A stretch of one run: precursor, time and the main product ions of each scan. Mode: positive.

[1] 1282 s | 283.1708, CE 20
(41.038 49) (45.033 100) (69.070 22) (83.414 4) (122.627 4) (123.056 4)
(127.114 26) (129.287 4) (149.579 4) (189.462 4) (197.982 22) (209.783 4)
(229.965 4) (247.233 4) (275.455 4)

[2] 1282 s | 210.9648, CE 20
(41.038 49) (46.037 71) (55.792 11) (55.933 62) (67.857 11) (77.491 11)
(84.619 11) (94.203 11) (94.444 11) (98.632 11) (107.904 43) (107.927 100)
(130.706 11) (134.296 11) (144.534 11) (150.933 89) (168.944 26) (184.944 66)

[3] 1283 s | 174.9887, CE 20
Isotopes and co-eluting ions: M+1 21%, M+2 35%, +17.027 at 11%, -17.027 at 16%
(43.054 73) (55.934 88) (72.944 100) (133.100 80)

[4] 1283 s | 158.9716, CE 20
(55.934 30) (56.941 100) (56.966 33) (59.045 36) (84.019 7) (99.998 7)
(107.059 7) (149.023 10)

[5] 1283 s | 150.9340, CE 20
(41.820 20) (42.364 20) (44.014 100) (45.565 20) (49.352 20) (50.471 20)
(52.124 20) (58.307 20) (59.147 20) (67.188 20) (81.652 20) (81.851 20)
(90.902 48) (94.350 20) (97.598 20) (133.093 20) (133.456 20)

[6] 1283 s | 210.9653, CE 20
(43.054 43) (44.012 66) (46.016 10) (51.022 50) (90.901 100) (98.882 10)
(109.926 46) (114.918 10) (132.922 30) (133.905 27) (150.937 57) (151.169 10)
(167.990 38)

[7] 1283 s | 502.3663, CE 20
(135.076 100) (155.910 18) (297.756 49) (321.247 55) (321.864 18) (328.832 18)
(351.775 18) (359.197 20) (359.762 20) (360.979 18) (381.893 35) (392.906 80)
(394.833 49) (416.119 18) (486.351 55)

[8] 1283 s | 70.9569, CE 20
(40.050 25) (55.945 100) (61.107 25)

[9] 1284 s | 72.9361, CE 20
(42.725 7) (55.933 100) (65.333 7) (66.148 7) (72.936 48)

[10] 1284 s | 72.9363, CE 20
(45.123 2) (53.287 2) (55.933 100) (55.941 17) (57.934 14) (60.206 2)
(72.936 24)

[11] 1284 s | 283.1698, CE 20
(43.059 15) (45.033 100) (52.775 3) (57.069 49) (59.048 20) (65.468 3)
(72.089 26) (73.027 18) (91.378 3) (134.888 12) (141.905 3) (144.255 3)
(146.969 16) (186.915 16) (189.973 17) (213.887 24) (241.884 11) (243.963 15)

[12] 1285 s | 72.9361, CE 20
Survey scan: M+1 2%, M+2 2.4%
(40.199 13) (47.173 13) (48.377 13) (55.933 100) (59.885 13)

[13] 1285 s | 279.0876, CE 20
(43.053 40) (55.934 45) (56.941 78) (83.019 46) (113.975 53) (115.941 56)
(117.931 46) (130.978 64) (135.943 97) (142.976 45) (148.986 75) (158.970 85)
(159.951 41) (160.962 84) (161.992 41) (176.982 100) (203.959 48) (279.088 42)

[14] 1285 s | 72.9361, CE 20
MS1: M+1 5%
(47.191 10) (55.934 100) (64.848 10)

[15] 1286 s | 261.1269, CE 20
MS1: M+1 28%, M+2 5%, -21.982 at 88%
(42.048 12) (55.932 49) (55.939 37) (56.940 44) (68.878 12) (76.008 55)
(84.958 51) (113.968 27) (114.063 51) (114.974 43) (127.974 64) (141.961 59)
(143.972 60) (148.988 53) (170.863 41) (195.827 13) (216.039 48) (261.128 100)

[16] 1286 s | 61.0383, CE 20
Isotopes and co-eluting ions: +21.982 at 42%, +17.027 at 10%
(41.623 100) (47.382 100) (59.184 100)

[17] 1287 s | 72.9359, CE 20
(43.205 5) (51.016 5) (55.934 100) (55.943 13) (58.646 5) (72.936 56)

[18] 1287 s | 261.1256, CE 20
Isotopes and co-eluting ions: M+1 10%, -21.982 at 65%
(56.940 52) (56.968 65) (67.054 100) (74.951 28) (117.933 23) (118.939 68)
(128.948 30) (135.944 50) (159.968 60) (160.980 41) (170.069 9) (206.017 38)
(206.945 44) (243.962 9) (261.127 97)

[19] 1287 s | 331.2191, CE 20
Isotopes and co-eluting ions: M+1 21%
(55.934 71) (60.977 14) (71.970 14) (77.890 14) (111.954 14) (129.970 59)
(137.128 79) (147.915 55) (150.911 38) (165.901 48) (176.988 14) (187.053 14)
(197.931 53) (201.922 68) (209.935 100) (246.976 67) (283.275 14) (331.218 45)

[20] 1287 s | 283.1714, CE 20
(42.041 12) (43.055 19) (45.033 100) (45.314 4) (55.053 36) (57.067 26)
(58.937 3) (80.229 3) (107.998 3) (118.776 3) (122.594 3) (126.953 8)
(155.674 3) (159.911 3) (162.121 3) (170.161 13) (198.000 12) (206.938 14)

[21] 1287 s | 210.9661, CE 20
(45.032 100) (46.994 27) (51.022 26) (83.940 10) (90.907 33) (94.908 10)
(130.017 10) (152.933 34) (168.944 18) (177.132 10) (180.843 10)

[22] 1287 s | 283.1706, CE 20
(41.038 20) (43.017 12) (45.033 100) (45.043 17) (49.660 2) (55.018 14)
(57.069 14) (58.994 12) (59.302 2) (59.700 2) (61.491 2) (67.023 2)
(68.824 2) (69.068 15) (73.028 13) (153.122 9) (161.977 14) (197.887 12)

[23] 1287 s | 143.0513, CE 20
(52.244 23) (55.934 100) (81.788 23) (102.583 23) (113.754 23) (120.910 23)
(124.416 23) (134.005 23) (140.676 23)

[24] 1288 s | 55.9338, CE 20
(44.550 3) (49.919 3) (50.202 3) (53.858 3) (55.933 100)

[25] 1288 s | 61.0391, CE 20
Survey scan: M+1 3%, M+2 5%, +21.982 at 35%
(44.685 100)

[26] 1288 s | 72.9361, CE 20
(43.823 4) (44.687 4) (55.934 100) (59.002 4) (60.316 4) (72.936 10)

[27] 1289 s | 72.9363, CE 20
(41.712 7) (46.942 7) (50.923 7) (55.934 96) (72.937 100)

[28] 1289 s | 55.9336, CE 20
(45.974 3) (51.081 3) (55.934 100)

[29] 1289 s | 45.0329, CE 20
(42.469 100)

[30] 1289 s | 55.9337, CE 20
(49.739 2) (51.132 2) (55.933 100)

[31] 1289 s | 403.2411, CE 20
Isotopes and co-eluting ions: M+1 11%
(41.051 10) (127.978 68) (169.835 10) (201.018 24) (230.962 48) (250.099 32)
(285.713 10) (287.867 43) (287.890 21) (297.901 20) (298.886 28) (320.794 10)
(336.775 10) (341.701 46) (365.195 48) (386.282 10) (401.227 10) (403.236 100)

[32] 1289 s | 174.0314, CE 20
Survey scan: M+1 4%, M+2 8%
(61.006 100) (89.002 100) (113.127 100) (144.947 100)

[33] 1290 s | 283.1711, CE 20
(41.038 27) (44.754 5) (45.033 100) (54.579 29) (69.069 28) (71.085 36)
(73.026 50) (81.069 21) (83.083 18) (107.084 36) (117.978 30) (130.955 33)
(142.120 22) (148.992 16) (167.973 23) (179.989 30) (195.038 27) (227.981 24)

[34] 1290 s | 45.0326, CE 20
(42.692 100)

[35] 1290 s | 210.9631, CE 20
(44.013 100) (69.090 17) (76.880 17) (106.146 17) (125.086 17) (140.825 17)
(164.197 17) (167.947 49) (168.953 25) (168.972 17) (205.124 17)

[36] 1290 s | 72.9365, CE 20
(45.032 16) (55.934 100) (66.205 2) (72.936 19)

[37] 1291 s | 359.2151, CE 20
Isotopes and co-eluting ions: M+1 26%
(76.075 68) (96.895 15) (107.059 15) (139.133 15) (176.854 15) (201.869 71)
(203.854 48) (219.893 97) (243.761 15) (260.855 15) (265.920 58) (317.870 42)
(320.377 15) (359.214 100)

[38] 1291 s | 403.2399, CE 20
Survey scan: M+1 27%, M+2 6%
(51.081 9) (56.035 9) (57.899 9) (61.041 46) (77.934 9) (114.959 41)
(131.951 54) (141.903 30) (146.998 9) (170.914 37) (182.088 9) (226.040 9)
(230.977 9) (294.775 40) (304.905 29) (363.672 29) (363.874 19) (403.240 100)

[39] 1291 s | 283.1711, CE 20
(41.321 3) (43.021 18) (44.014 15) (44.822 3) (45.033 100) (55.935 13)
(67.052 17) (69.070 14) (71.085 12) (71.927 13) (112.940 16) (133.080 14)
(134.932 9) (164.828 16) (172.859 12) (177.107 13) (215.111 3) (248.904 13)

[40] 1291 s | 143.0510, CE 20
(40.971 100) (55.933 54) (63.883 19) (67.939 73)

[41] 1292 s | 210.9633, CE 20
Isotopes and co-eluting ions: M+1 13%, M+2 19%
(55.905 17) (70.064 40) (168.942 100) (185.040 17)

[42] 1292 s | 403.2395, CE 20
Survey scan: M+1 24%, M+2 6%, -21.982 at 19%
(71.084 18) (144.025 5) (174.928 4) (206.159 4) (258.712 4) (347.804 15)
(362.847 9) (403.243 100)

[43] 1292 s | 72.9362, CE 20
(55.933 100) (56.936 5) (72.935 27)

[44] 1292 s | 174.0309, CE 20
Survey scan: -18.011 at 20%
(44.796 19) (51.411 19) (52.246 19) (55.933 100) (58.065 25) (67.591 19)
(87.199 19) (89.964 79) (130.649 19) (130.708 19) (162.718 19)

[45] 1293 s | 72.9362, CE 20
(55.934 100) (56.925 2) (58.271 2) (72.937 23)

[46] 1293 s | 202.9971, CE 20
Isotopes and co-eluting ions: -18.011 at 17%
(49.043 18) (55.933 53) (56.942 100) (88.966 63) (116.971 39) (132.056 18)
(141.069 78) (144.988 18)

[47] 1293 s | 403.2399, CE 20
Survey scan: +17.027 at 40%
(92.969 17) (103.064 17) (107.111 17) (126.147 17) (131.920 17) (165.036 17)
(185.040 17) (190.810 17) (193.131 17) (247.983 19) (265.097 92) (278.924 62)
(283.251 75) (311.061 40) (320.813 62) (329.038 17) (344.893 58) (403.235 100)

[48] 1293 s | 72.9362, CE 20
(53.940 8) (55.933 100) (72.936 26)

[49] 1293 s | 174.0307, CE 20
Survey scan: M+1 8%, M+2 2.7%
(41.615 8) (44.991 38) (50.629 8) (53.527 8) (55.935 100) (82.198 8)
(109.161 8) (132.267 8) (136.241 8) (148.300 8) (148.315 8) (158.879 8)

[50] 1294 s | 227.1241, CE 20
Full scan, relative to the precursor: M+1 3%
(93.068 52) (102.088 100) (114.957 57) (130.121 15) (133.031 15) (148.919 46)
(168.878 36)

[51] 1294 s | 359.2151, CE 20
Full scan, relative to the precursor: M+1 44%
(46.064 45) (53.938 39) (54.937 59) (61.039 29) (82.956 9) (88.990 7)
(166.931 8) (166.986 23) (207.236 7) (218.074 7) (226.002 7) (230.881 7)
(232.853 29) (233.073 37) (245.958 23) (260.906 8) (295.930 16) (359.213 100)

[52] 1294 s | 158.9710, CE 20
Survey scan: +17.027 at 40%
(44.058 25) (55.934 100) (56.942 71) (59.049 32) (70.958 26) (71.952 6)
(74.952 22) (89.965 5) (130.952 34) (144.025 5)

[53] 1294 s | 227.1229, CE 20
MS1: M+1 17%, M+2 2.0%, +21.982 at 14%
(41.039 100) (63.006 21) (72.902 21) (128.146 21)

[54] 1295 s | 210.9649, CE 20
(43.053 79) (107.928 85) (115.955 100) (119.088 19) (129.110 19) (134.925 27)
(168.021 19)

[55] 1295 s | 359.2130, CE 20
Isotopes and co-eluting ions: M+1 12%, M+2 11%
(55.054 60) (116.998 10) (171.149 10) (171.855 34) (172.977 57) (179.856 55)
(183.910 100) (184.942 32) (209.889 35) (210.921 47) (359.211 86)

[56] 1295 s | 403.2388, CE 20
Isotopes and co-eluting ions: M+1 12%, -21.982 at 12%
(61.040 29) (62.929 15) (83.997 4) (204.881 21) (229.868 12) (242.017 4)
(279.227 4) (286.785 11) (301.896 14) (309.815 22) (310.153 17) (315.199 4)
(318.027 4) (330.093 19) (338.837 19) (350.420 20) (361.176 13) (403.241 100)

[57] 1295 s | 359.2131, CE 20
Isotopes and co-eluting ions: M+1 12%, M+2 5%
(83.084 68) (109.100 69) (133.071 12) (160.860 100) (166.934 55) (175.092 46)
(176.917 12) (184.861 60) (185.928 13) (199.863 44) (200.871 50) (208.853 49)
(233.888 47) (260.915 99) (298.147 12)

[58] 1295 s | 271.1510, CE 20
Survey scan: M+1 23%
(40.936 21) (61.038 60) (86.073 21) (105.953 100) (144.947 21) (197.856 21)
(202.785 21) (211.073 50) (228.091 90) (245.954 95) (254.247 83)

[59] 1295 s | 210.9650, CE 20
(49.079 14) (51.941 36) (53.038 100) (63.988 14) (150.934 31) (152.907 25)
(164.068 38) (179.999 14) (191.892 14) (195.796 14) (198.901 14)

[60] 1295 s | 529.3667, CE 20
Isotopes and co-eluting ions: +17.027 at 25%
(45.033 100) (53.037 33) (76.037 9) (124.125 9) (136.149 9) (195.864 9)
(248.079 9) (248.198 22) (252.296 9) (277.920 9) (291.226 35) (318.789 33)
(335.852 9) (345.810 58) (396.847 34) (425.812 32) (515.354 35) (525.079 39)

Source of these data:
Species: Homo sapiens
Mass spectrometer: Bruker TIMS tof MS
Preparation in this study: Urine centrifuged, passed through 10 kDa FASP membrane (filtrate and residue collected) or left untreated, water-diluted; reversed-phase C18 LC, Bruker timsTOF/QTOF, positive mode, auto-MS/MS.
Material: urine
Extract: FASP filtrate
Sample: chromatography: Reversed phase; Bruker Intensity Solo 1.8 C18-2 (2.1 × 100 mm 1.8 μm 90 Å); factor: Metabolite peak Area
Dataset: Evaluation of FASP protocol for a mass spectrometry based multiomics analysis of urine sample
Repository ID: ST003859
